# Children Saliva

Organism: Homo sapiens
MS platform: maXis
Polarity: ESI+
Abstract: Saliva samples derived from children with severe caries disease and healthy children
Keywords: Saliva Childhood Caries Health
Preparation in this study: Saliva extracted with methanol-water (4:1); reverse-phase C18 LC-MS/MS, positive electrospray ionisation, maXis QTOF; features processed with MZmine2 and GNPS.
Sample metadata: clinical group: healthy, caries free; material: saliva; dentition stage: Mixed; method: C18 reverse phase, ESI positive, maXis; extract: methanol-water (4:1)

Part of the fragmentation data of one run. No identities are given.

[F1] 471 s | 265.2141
Mass:
96.0908,135.1195,152.1494,168.1344,177.0932,245.8778,246.0896,247.2381,265.2162
Rel. Int.:
265,286,235,198,130,219,270,105,999

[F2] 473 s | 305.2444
Mass:
183.0622,198.0528,212.1722,239.8776,263.1919,265.2137,271.2058,289.1188,303.1031,303.1406,305.2417
Rel. Int.:
120,144,139,121,30,578,112,112,86,86,999

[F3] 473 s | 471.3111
Mass:
95.0841,113.1003,127.1098,165.1638,213.0602,220.0186,278.2512,313.2686,319.1115,335.2521,355.2859,358.9853,361.1545,362.1659,372.2994,377.0589,392.4003,417.2167,430.3589,456.3180,469.3014,471.3134
Rel. Int.:
76,77,56,61,67,55,60,126,62,57,90,66,139,63,83,67,54,168,70,55,124,999

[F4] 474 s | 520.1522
Mass:
139.1106,188.0286,224.0338,264.2751,267.9832,331.9615,332.9637,333.9524,334.9620,335.9535,335.9970,336.9653,351.9661,352.9662,353.9618,354.9683,417.2199,444.3832,473.2841,517.4838,518.3495,520.1517
Rel. Int.:
65,65,73,51,57,285,52,827,75,301,52,67,999,203,727,170,54,70,56,64,55,106

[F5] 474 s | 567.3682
Mass:
139.1146,163.1066,179.1376,252.9847,264.1272,277.1767,278.1795,279.1889,292.2059,295.2313,309.2440,313.1788,325.1417,327.1609,328.1638,329.1728,335.9474,445.2990,525.3182,526.2968,532.1524,567.3674
Rel. Int.:
46,25,29,29,36,701,90,106,30,30,27,55,27,278,79,84,27,32,30,31,26,999

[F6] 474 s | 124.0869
Mass:
98.9630,124.0859
Rel. Int.:
39,999

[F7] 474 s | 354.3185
Mass:
86.1055,99.0618,113.0759,141.1031,144.0838,147.0861,161.0957,175.1155,249.1791,250.2014,253.1865,279.9745,291.3011,295.2765,313.2935,314.2923,331.2562,331.3010,332.3122,335.2787,349.3103,354.3164
Rel. Int.:
149,362,244,127,97,221,100,98,387,103,103,103,135,147,273,164,123,999,176,104,123,928

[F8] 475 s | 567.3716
Mass:
120.9939,155.1821,169.1216,194.0215,208.0414,277.1767,278.1771,279.1941,280.1559,280.1988,282.2875,289.1791,311.3055,327.1567,329.1713,349.1775,525.3162,541.1814,551.4367,565.3420,565.5729,567.3694
Rel. Int.:
25,33,34,28,25,716,106,188,31,49,28,45,30,299,157,27,73,28,26,36,32,999

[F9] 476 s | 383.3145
Mass:
119.0897,123.0808,127.1078,127.1423,133.0949,177.1252,183.1772,186.8965,195.0422,199.1714,214.1229,259.2190,266.7678,293.2810,305.2756,323.3137,337.2997,341.3201,343.2563,363.9364,367.2636,383.3145
Rel. Int.:
82,82,123,79,95,90,131,88,125,108,86,106,110,113,92,149,95,96,116,125,133,999

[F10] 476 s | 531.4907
Mass:
85.1140,101.0730,180.1034,195.1367,206.1993,213.1263,234.1949,276.1913,344.9338,347.2214,349.1568,375.3542,417.3101,440.3889,458.4007,459.4151,483.3139,517.2684,529.2717,529.3532,529.4172,531.4902
Rel. Int.:
67,67,65,83,61,59,61,70,70,62,92,70,65,91,470,99,60,64,96,514,501,999

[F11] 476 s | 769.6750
Mass:
162.9686,164.9845,165.9854,178.9990,179.9993,180.9777,194.9919,195.0994,195.9998,197.0115,213.0051,223.0552,229.0136,239.0593,435.2849,437.2763,449.2890,451.2642,582.8193,761.9993,766.8262,769.6713
Rel. Int.:
40,136,63,277,66,114,141,70,42,49,39,46,43,39,75,41,56,39,39,48,60,999

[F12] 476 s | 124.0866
Mass:
123.0895,124.0378,124.0866
Rel. Int.:
96,190,999

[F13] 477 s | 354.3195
Mass:
99.0580,99.1165,101.0451,121.0590,131.1015,135.0851,147.0848,149.1078,153.1609,165.1613,176.1280,195.2125,313.2890,314.2967,331.3041,332.3012,333.3014,338.2928,338.3585,352.3072,352.3533,354.3160
Rel. Int.:
51,63,67,47,64,49,54,80,49,52,57,80,63,61,438,112,57,49,53,49,60,999

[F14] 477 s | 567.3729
Mass:
120.9959,169.1941,193.0125,194.0263,209.1538,227.0928,257.2070,277.1752,279.1969,293.1385,327.1612,328.1611,329.1601,330.1825,379.2073,424.3303,472.2354,551.5097,552.4306,564.2953,565.3417,567.3674
Rel. Int.:
50,63,48,55,50,56,63,683,70,52,247,51,59,50,97,45,47,44,60,48,99,999

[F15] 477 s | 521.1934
Mass:
121.0969,123.1123,165.0887,167.0942,197.1325,201.1479,237.1100,278.0974,279.0988,296.1844,307.0356,307.1820,334.9981,353.9478,455.3215,461.3075,461.3904,518.4809,519.3081,519.3611,519.4844,521.1908
Rel. Int.:
150,180,250,193,180,213,232,161,354,141,204,163,215,198,159,141,232,228,421,487,554,999

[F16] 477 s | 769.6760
Mass:
164.9839,165.9899,179.0006,180.9750,181.0048,194.9951,197.0109,213.0026,214.0111,214.9850,229.0018,267.0705,267.0894,290.0992,338.1993,423.2380,433.2758,435.2706,522.2956,631.4198,677.4324,769.6727
Rel. Int.:
144,36,305,33,55,195,130,76,76,40,52,37,54,43,34,34,37,42,33,37,49,999

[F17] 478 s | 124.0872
Mass:
116.8731,124.0873
Rel. Int.:
9,999

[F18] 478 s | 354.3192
Mass:
77.0039,87.0286,99.0639,111.0611,111.1249,125.0774,125.1434,131.1026,145.1022,198.9979,227.1819,249.1853,295.2787,313.2968,331.3028,332.3044,333.3278,334.3085,336.3143,337.3517,349.3174,354.3180
Rel. Int.:
137,126,110,95,137,89,114,93,92,95,118,352,95,187,551,218,95,122,95,128,83,999

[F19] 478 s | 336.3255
Mass:
97.0988,109.0992,163.1496,196.1726,212.1918,219.2095,241.0439,247.2375,261.2598,280.2693,294.2300,301.2838,302.2928,317.2111,317.3048,319.2972,320.3078
Rel. Int.:
294,486,152,215,251,268,76,79,285,255,235,255,198,79,189,999,516

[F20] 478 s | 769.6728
Mass:
176.9809,178.9992,179.9983,180.9823,194.9923,197.0080,210.9922,213.0071,229.0055,229.0903,265.0756,269.0824,281.1126,403.3104,415.2306,435.2771,436.2848,440.2882,459.3501,528.1367,697.3790,769.6758
Rel. Int.:
39,261,85,79,69,71,92,68,143,34,58,34,49,36,32,77,45,43,33,35,35,999

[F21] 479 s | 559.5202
Mass:
120.9958,123.1162,137.0638,177.0873,183.1710,193.0184,226.2263,266.2138,276.9430,311.2662,329.1999,337.0649,379.2153,420.3787,486.4344,487.4358,488.4408,541.3983,556.4360,557.3746,557.5160,559.5171
Rel. Int.:
35,83,40,33,40,76,24,30,35,40,30,25,92,94,132,135,60,34,33,25,33,999

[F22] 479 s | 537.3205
Mass:
80.9495,162.9108,163.1126,173.0100,197.0739,201.1438,208.0983,268.1076,277.1953,282.2794,333.1623,363.1565,399.3294,484.4780,497.2899,514.2169,534.3785,534.4981,535.2928,535.3596,535.3966,537.3126
Rel. Int.:
158,136,154,201,148,177,130,154,171,247,132,175,119,169,152,132,123,140,134,335,142,999

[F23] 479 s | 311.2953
Mass:
85.0989,95.0881,97.0638,109.1007,113.1310,125.1279,127.1469,135.1202,139.1049,141.1596,151.1459,155.1815,221.2333,239.2119,239.2413,240.2314,255.1194,256.2302,271.2853,276.2700,288.1089,311.2973
Rel. Int.:
135,139,84,62,54,59,106,100,76,98,94,77,61,62,476,277,94,63,80,41,56,999

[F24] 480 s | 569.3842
Mass:
109.0993,164.1204,183.1705,215.1380,230.1793,259.2023,271.1227,277.1749,278.1804,279.1903,313.1822,327.1565,328.1821,329.1723,329.2620,330.1740,385.1276,496.3982,498.4286,567.3104,567.3671,569.3862
Rel. Int.:
61,58,46,76,65,41,50,999,132,270,128,420,56,190,53,141,55,43,86,49,855,903

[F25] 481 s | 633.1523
Mass:
267.9975,268.9918,281.0437,282.0517,283.0509,285.0161,299.0685,300.0631,355.0735,356.0691,357.0708,359.0281,371.1058,372.1006,373.0981,374.1008,375.1024,376.0763,446.1285,447.1232,449.1105,633.1493
Rel. Int.:
14,16,18,16,19,21,14,23,39,30,41,16,39,26,93,42,39,15,15,22,21,999

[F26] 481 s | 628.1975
Mass:
207.0327,223.0620,225.0393,265.0195,266.9973,267.9982,281.0526,283.0630,285.0121,297.0832,299.0603,342.0189,355.0661,356.0674,357.0659,359.0285,371.0995,372.0988,373.0941,429.0843,445.1174,447.1089
Rel. Int.:
143,685,103,106,311,62,386,79,163,174,279,129,688,125,182,200,999,353,200,205,314,74

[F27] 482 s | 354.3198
Mass:
77.0061,97.1029,99.0622,118.0289,132.0875,165.1629,167.1836,198.1906,231.1709,283.2841,285.2513,293.2747,295.2821,296.2945,313.2919,315.8221,331.3031,332.3095,335.3215,337.3265,338.3066,354.3195
Rel. Int.:
128,143,80,77,105,90,103,134,84,74,105,82,88,83,233,94,970,213,81,84,79,999

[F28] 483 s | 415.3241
Mass:
101.0430,107.1051,123.1201,127.1482,151.0573,163.1450,165.0391,183.1055,184.0707,211.2044,217.0872,225.2171,265.2761,357.3525,370.3320,373.3177,395.2813,397.3188,413.3007,413.3418,415.3252
Rel. Int.:
236,493,441,375,275,319,83,192,188,262,331,231,349,70,218,270,231,48,445,458,999

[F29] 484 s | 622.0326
Mass:
101.0721,139.0846,145.0247,216.0715,228.9128,287.0994,300.8709,302.0074,307.2531,393.9841,410.1822,413.9954,414.9645,415.1215,448.3837,455.9939,477.9871,498.3082,515.3323,619.4777,619.5256,622.0295
Rel. Int.:
66,46,59,57,70,44,46,46,41,64,40,48,40,41,40,90,90,52,42,108,46,999

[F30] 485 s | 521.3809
Mass:
101.0699,153.0636,195.1415,219.1292,281.1212,284.9718,312.1567,312.9157,321.2472,322.2214,341.1939,353.2006,385.2035,438.1042,441.8297,447.4430,477.1374,519.3152,519.4023,519.4965,519.5737,521.3826
Rel. Int.:
37,31,28,24,113,27,24,23,52,26,29,34,23,29,23,27,52,69,53,39,29,999

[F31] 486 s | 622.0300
Mass:
102.0657,203.9759,227.9241,233.1765,245.0979,245.9379,269.9301,285.9535,309.9529,331.9497,393.9682,415.9708,449.2846,455.9835,475.9958,540.0104,558.0104,619.4536,619.5451,619.7097,620.4482,622.0298
Rel. Int.:
19,17,25,17,18,19,47,17,30,20,38,29,17,24,24,31,29,20,428,17,37,999

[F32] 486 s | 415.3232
Mass:
83.0507,83.0873,97.1097,99.0284,105.0000,109.0982,111.1191,120.9949,125.1396,145.0338,157.1033,159.0447,229.1212,273.1953,289.1833,309.2167,329.1792,351.3222,373.3030,395.3010,413.3051,415.3190
Rel. Int.:
95,92,80,126,338,91,181,529,156,80,143,155,123,118,107,84,154,80,87,85,204,999

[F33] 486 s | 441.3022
Mass:
111.0389,141.0902,149.1368,173.1468,197.1212,205.1992,225.1645,225.2260,314.1952,329.1819,396.1596,399.2782,405.4012,406.3738,415.3622,416.2252,421.3494,423.3619,425.3439,439.3160,439.4072,441.2986
Rel. Int.:
66,52,67,49,52,50,85,69,51,104,54,104,50,56,55,80,54,51,48,134,48,999

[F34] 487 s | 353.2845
Mass:
97.1018,109.1022,113.0574,127.1440,150.0993,165.0931,165.1668,166.1282,176.1516,215.1888,217.1970,218.1253,293.2783,294.1134,313.2852,317.2711,319.3353,331.2973,331.3506,332.3231,333.3237,353.2852
Rel. Int.:
140,91,90,89,117,95,84,103,108,106,125,89,96,103,109,96,102,365,85,91,96,999

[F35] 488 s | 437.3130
Mass:
99.0888,153.0494,177.0906,181.0024,183.1045,263.2003,267.1549,269.1240,289.2556,293.1681,312.1632,313.1806,391.3152,396.0338,397.3046,398.3115,401.3571,409.3200,418.3521,419.2745,435.2299,435.3502
Rel. Int.:
706,422,560,642,755,568,373,520,487,414,633,974,438,503,585,552,812,414,430,430,414,999

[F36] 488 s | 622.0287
Mass:
81.0349,121.0166,193.1187,204.9641,229.9246,237.0710,245.9520,253.2086,300.0984,303.9494,329.1687,331.9523,382.2198,391.9724,393.9651,475.9909,540.0115,541.0071,558.0114,619.4472,620.4484,622.0259
Rel. Int.:
49,55,43,49,46,58,48,59,50,71,43,49,55,40,63,65,88,40,97,61,76,999

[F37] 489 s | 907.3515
Mass:
142.9463,164.9863,178.9980,254.9998,277.1384,297.1043,307.2292,417.3739,420.3033,433.2957,434.2951,441.3269,463.3885,472.3715,601.4831,602.4955,603.4891,617.5841,746.5945,886.3686,889.6923,907.3491
Rel. Int.:
118,103,169,102,101,108,101,119,112,304,127,146,102,107,447,550,160,114,174,117,117,999

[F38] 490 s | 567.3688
Mass:
97.0733,168.1736,183.1763,223.1315,258.2244,276.1513,277.1769,277.2196,278.1766,279.1856,310.1388,310.3085,327.1609,337.3418,389.3260,406.0757,415.3918,485.2874,501.4735,549.4166,565.3842,567.3683
Rel. Int.:
68,56,64,68,58,58,853,96,171,79,78,93,337,78,56,64,101,68,57,97,79,999

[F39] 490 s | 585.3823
Mass:
109.1004,163.9923,178.0984,257.2227,277.1911,307.1486,349.2605,355.2721,358.3125,401.2010,426.1541,483.2850,514.4597,537.3339,538.1527,549.4395,551.4283,566.3239,569.2747,583.3671,583.5397,585.3760
Rel. Int.:
58,63,69,67,82,55,64,68,65,76,59,64,130,52,49,55,85,68,77,940,65,999

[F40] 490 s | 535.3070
Mass:
89.0611,99.0486,123.1102,168.0282,221.1205,229.1571,246.8106,312.1653,356.2041,471.3442,472.3480,472.3909,473.3157,473.3400,497.3934,498.3893,501.4331,515.4171,533.2896,533.3386,533.3886,535.3026
Rel. Int.:
186,131,120,132,157,122,107,204,116,439,204,111,180,116,220,105,164,373,124,350,105,999

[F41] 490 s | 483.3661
Mass:
123.0772,158.0103,173.0255,175.1317,179.1020,181.0872,185.0109,193.0837,202.1715,216.1805,229.0462,299.2659,338.2773,361.2885,410.2344,427.2714,431.2686,465.3722,481.3315,481.3622,481.4393,483.3673
Rel. Int.:
244,261,215,174,182,274,239,233,195,215,263,201,182,204,198,217,174,201,418,956,195,999

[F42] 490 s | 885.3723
Mass:
119.0885,183.0490,184.0745,193.9817,196.9870,259.1290,279.0862,333.0775,359.2031,421.3214,429.1542,434.3231,436.3583,439.3420,469.3674,475.2704,477.8873,498.3619,502.2557,579.3262,808.3349,885.3804
Rel. Int.:
169,181,195,198,192,262,305,200,181,245,229,181,183,206,339,223,172,282,178,186,209,999

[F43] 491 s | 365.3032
Mass:
111.1223,215.2433,223.2047,229.1968,236.2135,309.1352,317.3255,333.3195,343.2523,345.3146,346.3443,347.3275,350.2214,363.2405,363.2896,363.3326,365.2983
Rel. Int.:
185,205,156,121,178,163,148,82,260,317,141,109,116,225,297,250,999

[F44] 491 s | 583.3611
Mass:
183.1730,221.1204,354.2123,366.2657,397.1793,401.1947,427.2468,441.2341,441.2602,441.3021,448.4237,499.2974,518.4182,519.4683,525.3093,546.3522,564.4769,567.4234,581.3257,581.4426,581.4736,583.3640
Rel. Int.:
196,119,161,148,106,106,109,119,133,128,120,102,143,167,98,100,141,120,115,133,258,999

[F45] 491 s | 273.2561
Mass:
145.9635,149.1301,163.1322,163.1507,177.1735,192.1855,199.1248,220.1378,254.2013,254.8939
Rel. Int.:
580,393,593,999,335,503,412,477,683,161

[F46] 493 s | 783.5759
Mass:
146.9158,301.1299,309.1643,311.1458,363.2820,393.2981,394.2983,395.3098,411.3219,413.2659,413.3339,414.2711,415.2591,418.7079,434.3231,449.2819,454.2931,455.2901
Rel. Int.:
11,11,16,10,11,999,267,38,23,602,14,165,14,12,20,10,34,12

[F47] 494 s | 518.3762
Mass:
125.0797,193.1949,249.0675,250.0729,305.1292,306.1327,308.1961,346.1530,361.1920,361.2796,362.1960,417.2543,418.2621,419.2586,428.1545,443.1763,444.1813,473.2618,473.3185,474.3222,500.2491,518.3749
Rel. Int.:
25,27,307,56,483,104,25,24,721,23,185,439,157,28,32,44,29,35,999,350,47,437

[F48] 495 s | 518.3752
Mass:
121.0984,215.1700,223.0616,249.0675,277.1385,299.0669,305.1338,306.1338,327.9630,361.1945,362.1935,387.3388,417.2525,418.2561,443.1779,444.1839,446.3929,473.3181,474.3167,499.2435,515.3324,516.3405
Rel. Int.:
64,48,48,139,110,54,331,112,53,831,182,61,401,119,171,97,56,999,220,189,364,283

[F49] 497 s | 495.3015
Mass:
167.1405,191.0754,195.1382,196.1455,205.0847,217.1561,233.0869,237.1556,255.1682,271.1134,289.1422,307.1498,309.1605,327.1836,328.1839,433.4160,475.3385,475.4993,493.3129,493.3664,493.4268,495.3000
Rel. Int.:
126,62,830,67,66,70,134,104,60,65,130,165,62,142,64,64,432,61,71,67,87,999

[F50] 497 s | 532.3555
Mass:
97.1234,123.1050,153.0174,153.1694,207.2090,223.1696,245.0928,249.0680,305.1418,361.1580,361.1967,401.2206,417.2077,417.2496,419.2486,457.2881,473.3219,474.3249,497.4038,513.3122,514.3495,515.4122
Rel. Int.:
249,202,270,215,344,249,183,213,278,207,704,213,289,228,183,261,999,287,339,232,407,242

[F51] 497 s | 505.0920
Mass:
91.0548,167.0438,205.1717,217.1783,347.1750,384.9517,386.9478,400.9529,400.9803,401.0360,402.9796,403.2379,404.2880,406.2946,418.9971,420.0008,420.9917,445.3452,460.3028,461.3221,489.0511,491.0506
Rel. Int.:
247,279,285,247,243,272,247,269,577,240,240,263,307,279,887,323,577,269,298,413,938,999

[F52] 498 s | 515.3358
Mass:
123.1161,175.1460,185.1212,194.0397,195.1183,235.0503,255.0656,257.1854,289.1761,291.1136,291.2317,292.1241,329.1331,347.1751,384.3020,403.2379,459.3027,469.3390,471.3569,513.3671,513.4128,515.3318
Rel. Int.:
58,75,58,64,73,366,56,64,101,511,83,90,68,999,55,447,971,70,59,55,52,791

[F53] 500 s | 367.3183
Mass:
81.0604,85.0997,95.0863,109.0982,113.1236,135.1144,139.1026,151.1416,179.1777,197.1139,223.2025,237.9570,242.2438,332.3288,347.3257,348.3307,351.2931,351.3188,352.3120,361.8735,365.2846,367.3173
Rel. Int.:
30,20,23,40,38,33,19,26,28,32,23,20,50,23,37,17,17,28,15,12,18,999

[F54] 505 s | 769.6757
Mass:
164.9856,178.9998,180.9794,181.9811,193.9813,194.9935,197.0107,198.0134,198.9884,210.9913,213.0012,214.0033,214.9898,229.0004,249.0801,267.0833,281.1113,282.0998,417.2653,435.2798,436.2819,769.6743
Rel. Int.:
117,170,65,23,21,155,47,35,30,42,72,19,18,103,32,21,18,22,22,36,25,999

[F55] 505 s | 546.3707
Mass:
104.9779,193.0015,263.0845,264.0860,319.1449,320.1483,322.1019,375.2066,376.2143,377.2326,415.2392,431.2703,432.2345,432.2729,433.2777,474.4519,487.3326,488.3341,489.3455,509.3163,543.4214,544.4380
Rel. Int.:
27,26,277,78,385,26,24,676,151,36,29,331,35,145,33,26,999,316,38,86,25,30

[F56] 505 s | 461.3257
Mass:
95.0871,113.9359,148.0871,155.0014,179.0995,207.1686,220.2161,223.0623,225.0390,228.0484,235.0486,263.1442,275.1945,293.1334,297.0736,299.0781,398.7783,400.3809,424.3774,459.2766,459.3771,461.3250
Rel. Int.:
15,11,16,14,15,10,12,15,10,13,16,11,10,34,15,13,11,11,13,14,16,999

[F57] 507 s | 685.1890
Mass:
207.0305,223.0650,225.0446,266.9980,281.0486,285.0064,297.0805,299.0609,341.0237,342.0202,355.0690,356.0698,359.0265,360.0239,361.0247,371.0987,372.0970,429.0914,430.0908,431.0876,445.1190,446.1216
Rel. Int.:
426,564,176,349,176,398,309,188,454,145,777,179,301,145,157,999,276,667,260,192,385,307

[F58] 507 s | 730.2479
Mass:
133.0828,157.1247,185.0057,221.0834,223.1534,231.1688,303.0032,313.2006,326.9668,338.3325,343.0182,355.0690,356.0812,357.0556,371.1025,373.1087,389.2539,419.9887,448.1279,685.2033,695.4902,728.5724
Rel. Int.:
856,379,725,385,692,587,451,359,359,366,451,431,477,412,999,412,359,464,379,496,535,947

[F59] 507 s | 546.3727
Mass:
118.1046,120.9930,121.1059,172.9869,239.2000,241.2200,263.0868,264.1256,307.1965,319.1448,375.2083,376.2143,377.1883,431.2638,432.2772,487.3341,487.4072,488.3393,489.2977,509.3716,509.4150,525.4144
Rel. Int.:
180,329,164,160,209,237,247,143,308,218,409,152,152,174,325,999,146,381,162,142,146,138

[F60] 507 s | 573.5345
Mass:
123.1164,177.0881,178.0869,207.0975,208.1034,283.1512,329.1950,345.1566,359.2069,457.2911,465.3523,500.4434,502.4616,513.3518,514.3548,515.3499,535.3226,541.4048,542.4090,571.3927,571.4502,573.5344
Rel. Int.:
160,581,157,400,146,395,289,83,102,111,145,100,91,200,110,79,206,229,89,270,96,999
